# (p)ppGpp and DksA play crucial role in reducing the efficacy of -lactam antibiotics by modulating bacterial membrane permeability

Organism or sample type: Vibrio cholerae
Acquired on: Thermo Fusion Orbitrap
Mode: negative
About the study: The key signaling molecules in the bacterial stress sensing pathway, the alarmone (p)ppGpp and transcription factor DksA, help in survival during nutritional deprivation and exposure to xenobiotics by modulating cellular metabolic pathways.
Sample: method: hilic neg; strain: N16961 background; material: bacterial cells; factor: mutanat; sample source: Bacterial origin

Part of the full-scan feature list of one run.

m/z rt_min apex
372.988 3.15 6.2e3
242.044 3.15 5.4e3
299.259 3.15 5.2e3
452.913 3.18 5.6e4
417.322 3.18 5.3e4
304.048 3.18 2.6e4
445.121 3.18 2.4e4
474.222 3.18 2.0e4
868.859 3.18 1.2e4
600.778 3.18 1.1e4
434.942 3.18 1.1e4
524.848 3.18 9.3e3
167.837 3.18 7.6e3
423.091 3.18 7.1e3
373.100 3.18 6.7e3
636.737 3.18 5.5e3
169.087 3.18 5.3e3
400.962 3.21 2.0e4
347.000 3.21 1.1e4
546.830 3.21 8.0e3
418.933 3.24 1.6e4
649.058 3.24 8.9e3
385.009 3.24 6.7e3
698.690 3.24 6.4e3
158.127 3.24 5.9e3
397.080 3.27 1.4e4
866.862 3.27 9.1e3
300.182 3.27 8.5e3
710.039 3.27 6.2e3
944.790 3.27 5.5e3
854.882 3.27 5.0e3
490.869 3.30 4.9e4
398.965 3.30 2.7e4
564.801 3.30 2.4e4
367.049 3.30 1.4e4
550.824 3.30 7.6e3
512.916 3.30 6.8e3
942.791 3.30 5.8e3
404.002 3.30 5.5e3
488.871 3.33 4.1e4
718.997 3.33 2.8e4
366.054 3.33 2.7e4
492.866 3.33 2.3e4
756.952 3.33 1.9e4
426.965 3.33 1.6e4
870.857 3.33 1.4e4
380.977 3.33 1.2e4
667.046 3.33 1.2e4
498.900 3.33 9.1e3
399.077 3.33 8.9e3
832.883 3.33 8.8e3
306.045 3.33 8.7e3
622.760 3.33 6.5e3
834.880 3.33 6.4e3
307.052 3.33 5.9e3
451.919 3.33 5.6e3
423.009 3.33 5.6e3
517.888 3.33 4.8e3
645.064 3.36 5.1e4
254.080 3.36 4.1e4
474.894 3.36 1.8e4
191.108 3.36 1.7e4
548.827 3.36 1.1e4
440.981 3.36 1.0e4
528.843 3.36 8.4e3
740.979 3.36 8.0e3
477.935 3.36 8.0e3
792.929 3.36 6.3e3
402.959 3.36 5.3e3
515.890 3.36 5.0e3
160.061 3.39 4.9e4
424.968 3.39 3.1e4
720.994 3.39 2.7e4
438.983 3.39 2.4e4
103.040 3.39 1.6e4
566.798 3.39 1.5e4
562.804 3.39 1.4e4
794.927 3.39 8.8e3
648.064 3.39 7.9e3
215.033 3.39 7.3e3
731.004 3.39 6.6e3
683.020 3.42 4.9e4
647.043 3.42 4.5e4
685.017 3.42 4.0e4
449.012 3.42 2.3e4
758.949 3.42 2.2e4
368.025 3.42 1.6e4
631.069 3.42 1.6e4
267.128 3.42 1.6e4
344.007 3.42 1.4e4
357.215 3.42 1.0e4
687.014 3.42 9.9e3
669.043 3.42 8.6e3
500.898 3.42 7.8e3
720.000 3.42 7.3e3
906.816 3.42 7.3e3
267.025 3.42 6.2e3
532.974 3.42 6.0e3
494.863 3.42 5.7e3
596.877 3.42 5.5e3
624.757 3.42 5.2e3
200.056 3.45 3.4e4
611.084 3.45 2.4e4
722.973 3.45 2.3e4
434.996 3.45 1.4e4
724.971 3.45 7.8e3
514.913 3.45 7.8e3
706.999 3.45 7.2e3
433.038 3.45 7.0e3
780.932 3.45 6.2e3
335.061 3.48 2.5e4
222.063 3.48 1.4e4
705.002 3.48 1.3e4
463.028 3.48 1.2e4
593.113 3.48 1.2e4
522.945 3.48 1.0e4
345.001 3.48 9.6e3
794.909 3.48 9.1e3
951.101 3.48 8.4e3
408.994 3.48 8.3e3
742.975 3.48 7.6e3
671.087 3.48 7.3e3
633.066 3.48 6.8e3
136.997 3.48 5.6e3
839.212 3.48 5.5e3
573.128 3.51 5.5e4
536.158 3.51 5.1e4
152.996 3.51 4.5e4
649.040 3.51 1.8e4
327.029 3.51 1.8e4
265.915 3.51 1.5e4
268.240 3.51 1.5e4
657.072 3.51 1.3e4
684.023 3.51 1.2e4
267.124 3.51 1.2e4
686.020 3.51 9.0e3
796.905 3.51 8.0e3
350.080 3.51 6.1e3
595.110 3.51 5.9e3
508.929 3.51 5.6e3
524.942 3.51 5.1e3
703.022 3.51 4.9e3
473.218 3.54 5.8e4
378.980 3.54 5.5e4
720.976 3.54 2.4e4
267.019 3.54 1.8e4
348.998 3.54 1.2e4
459.203 3.54 8.1e3
598.150 3.54 6.9e3
361.009 3.54 6.9e3
877.168 3.57 2.5e4
803.235 3.57 1.2e4
841.191 3.57 8.8e3
185.057 3.57 8.6e3
705.019 3.57 6.6e3
372.214 3.57 6.2e3
285.271 3.57 5.6e3
325.032 3.59 5.0e4
151.045 3.59 4.4e4
331.073 3.59 2.2e4
567.985 3.59 1.9e4
557.136 3.59 1.4e4
834.070 3.59 1.0e4
537.160 3.59 9.9e3
648.046 3.59 9.2e3
301.141 3.59 5.7e3
540.041 3.59 5.4e3
349.077 3.62 3.2e4
352.038 3.62 1.9e4
610.091 3.62 1.7e4
574.131 3.62 1.6e4
340.072 3.62 1.2e4
492.056 3.62 1.2e4
353.033 3.62 1.1e4
265.920 3.62 8.4e3
268.235 3.62 8.1e3
358.199 3.62 7.6e3
915.124 3.62 7.3e3
836.067 3.62 6.9e3
796.113 3.62 5.9e3
456.079 3.65 2.0e4
418.123 3.65 1.4e4
530.012 3.65 1.3e4
530.029 3.65 1.3e4
267.027 3.65 9.8e3
267.120 3.65 8.4e3
363.006 3.65 5.7e3
108.021 3.65 5.4e3
601.965 3.68 1.6e4
191.056 3.68 8.0e3
605.959 3.68 6.8e3
494.053 3.68 6.4e3
506.971 3.68 5.0e3
187.098 3.71 5.1e4
173.082 3.71 3.2e4
565.988 3.71 2.5e4
528.032 3.71 1.6e4
603.962 3.71 1.6e4
715.851 3.71 1.3e4
641.918 3.71 1.2e4
639.921 3.71 1.1e4
713.854 3.71 6.9e3
196.048 3.71 6.1e3
377.136 3.74 2.8e4
348.054 3.74 1.0e4
124.040 3.74 6.9e3
717.848 3.74 6.7e3
236.971 3.74 6.0e3
677.895 3.74 4.8e3
115.921 3.77 1.2e4
208.048 3.77 1.0e4
234.158 3.77 9.5e3
263.890 3.77 5.1e3
139.023 3.80 2.9e4
234.004 3.80 2.8e4
262.759 3.80 1.2e4
359.125 3.80 1.1e4
312.172 3.80 1.0e4
633.609 3.80 9.0e3
218.030 3.80 8.7e3
693.565 3.80 7.2e3
559.676 3.80 6.9e3
362.900 3.80 6.7e3
691.567 3.80 5.9e3
350.051 3.80 5.7e3
158.912 3.80 5.6e3
483.746 3.80 5.5e3
331.981 3.80 5.2e3
335.881 3.83 5.9e4
333.884 3.83 5.6e4
255.822 3.83 5.1e4
135.921 3.83 4.7e4
297.907 3.83 4.6e4
299.905 3.83 3.5e4
259.952 3.83 3.2e4
319.907 3.83 3.1e4
129.092 3.83 2.9e4
317.910 3.83 2.8e4
162.842 3.83 2.2e4
151.039 3.83 2.1e4
225.972 3.83 2.0e4
281.933 3.83 1.6e4
180.016 3.83 1.3e4
244.787 3.83 1.2e4
296.100 3.83 1.2e4
164.839 3.83 1.2e4
294.179 3.83 1.0e4
276.825 3.83 1.0e4
336.158 3.83 9.9e3
237.092 3.83 8.1e3
283.786 3.83 7.5e3
219.845 3.83 7.2e3
187.061 3.83 6.7e3
523.700 3.83 6.5e3
521.702 3.83 6.4e3
366.770 3.83 6.3e3
671.565 3.83 5.6e3
694.752 3.83 5.4e3
339.876 3.83 5.2e3
635.606 3.83 5.0e3
360.903 3.83 5.0e3
155.071 3.83 4.9e3
94.925 3.86 5.5e4
223.975 3.86 5.2e4
233.155 3.86 4.1e4
152.035 3.86 3.1e4
337.879 3.86 2.7e4
243.978 3.86 2.4e4
261.949 3.86 2.3e4
102.957 3.86 2.0e4
248.019 3.86 2.0e4
307.936 3.86 1.8e4
240.793 3.86 1.7e4
245.975 3.86 1.5e4
208.001 3.86 1.4e4
560.863 3.86 1.3e4
171.030 3.86 1.2e4
182.032 3.86 1.1e4
373.837 3.86 9.7e3
288.157 3.86 9.5e3
278.822 3.86 8.8e3
290.841 3.86 8.0e3
266.796 3.86 7.8e3
562.860 3.86 7.6e3
557.679 3.86 7.1e3
447.770 3.86 6.9e3
433.649 3.86 6.9e3
309.934 3.86 6.7e3
209.854 3.86 6.4e3
291.962 3.86 6.1e3
321.952 3.86 5.9e3
252.970 3.86 5.9e3
136.040 3.86 5.7e3
229.049 3.86 5.6e3
232.045 3.86 5.3e3
280.812 3.86 5.1e3
345.739 3.86 5.0e3
137.035 3.89 3.0e4
318.720 3.89 2.8e4
171.139 3.89 2.6e4
120.928 3.89 2.2e4
121.944 3.89 1.3e4
320.717 3.89 1.2e4
283.931 3.89 1.1e4
707.542 3.89 1.1e4
359.716 3.89 1.1e4
168.858 3.89 1.0e4
300.749 3.89 1.0e4
301.902 3.89 9.4e3
130.957 3.89 9.2e3
285.783 3.89 9.0e3
709.539 3.89 8.1e3
705.544 3.89 8.0e3
301.936 3.89 7.9e3
708.729 3.89 7.8e3
558.866 3.89 7.6e3
303.933 3.89 7.5e3
108.021 3.89 6.6e3
118.969 3.89 6.6e3
409.814 3.89 6.3e3
372.988 3.89 5.6e3
502.657 3.89 5.3e3
301.092 3.89 5.2e3
256.767 3.92 5.6e4
157.123 3.92 5.1e4
182.834 3.92 3.9e4
181.048 3.92 2.7e4
336.692 3.92 2.4e4
259.816 3.92 1.8e4
466.585 3.92 1.6e4
404.632 3.92 1.3e4
321.904 3.92 1.2e4
268.793 3.92 1.0e4
317.965 3.92 8.3e3
406.949 3.92 7.3e3
371.840 3.92 7.0e3
104.954 3.92 7.0e3
382.886 3.92 6.3e3
972.135 3.92 6.0e3
286.854 3.92 5.9e3
165.022 3.92 5.5e3
314.731 3.92 5.2e3
270.216 3.92 5.0e3
257.819 3.95 5.6e4
330.700 3.95 4.1e4
119.947 3.95 3.8e4
260.762 3.95 3.7e4
482.559 3.95 2.9e4
408.627 3.95 2.8e4
211.001 3.95 2.5e4
146.966 3.95 2.4e4
302.066 3.95 2.2e4
242.790 3.95 2.1e4
484.557 3.95 1.9e4
250.973 3.95 1.7e4
704.357 3.95 1.4e4
706.354 3.95 1.3e4
468.583 3.95 1.2e4
554.495 3.95 1.2e4
614.451 3.95 1.1e4
708.352 3.95 1.0e4
166.860 3.95 9.8e3
478.565 3.95 9.2e3
692.378 3.95 8.8e3
304.063 3.95 8.3e3
154.037 3.95 7.5e3
116.080 3.95 7.4e3
361.713 3.95 7.1e3
277.992 3.95 7.1e3
280.052 3.95 7.0e3
507.581 3.95 6.9e3
340.729 3.95 6.4e3
118.041 3.95 6.4e3
262.018 3.95 6.2e3
173.004 3.95 6.2e3
412.622 3.95 6.0e3
244.982 3.95 5.8e3
406.630 3.98 2.8e4
314.726 3.98 2.2e4
410.624 3.98 1.8e4
164.839 3.98 1.6e4
390.655 3.98 1.6e4
392.653 3.98 1.5e4
162.940 3.98 1.5e4
261.893 3.98 8.8e3
394.650 3.98 8.7e3
988.108 3.98 8.5e3
248.973 3.98 7.9e3
986.111 3.98 7.8e3
388.658 3.98 7.5e3
628.428 3.98 7.3e3
342.726 3.98 7.1e3
618.445 3.98 7.0e3
212.075 3.98 6.4e3
292.838 3.98 6.3e3
192.959 3.98 5.8e3
435.646 3.98 5.5e3
387.276 3.98 4.9e3
316.723 4.01 3.7e4
278.055 4.01 2.3e4
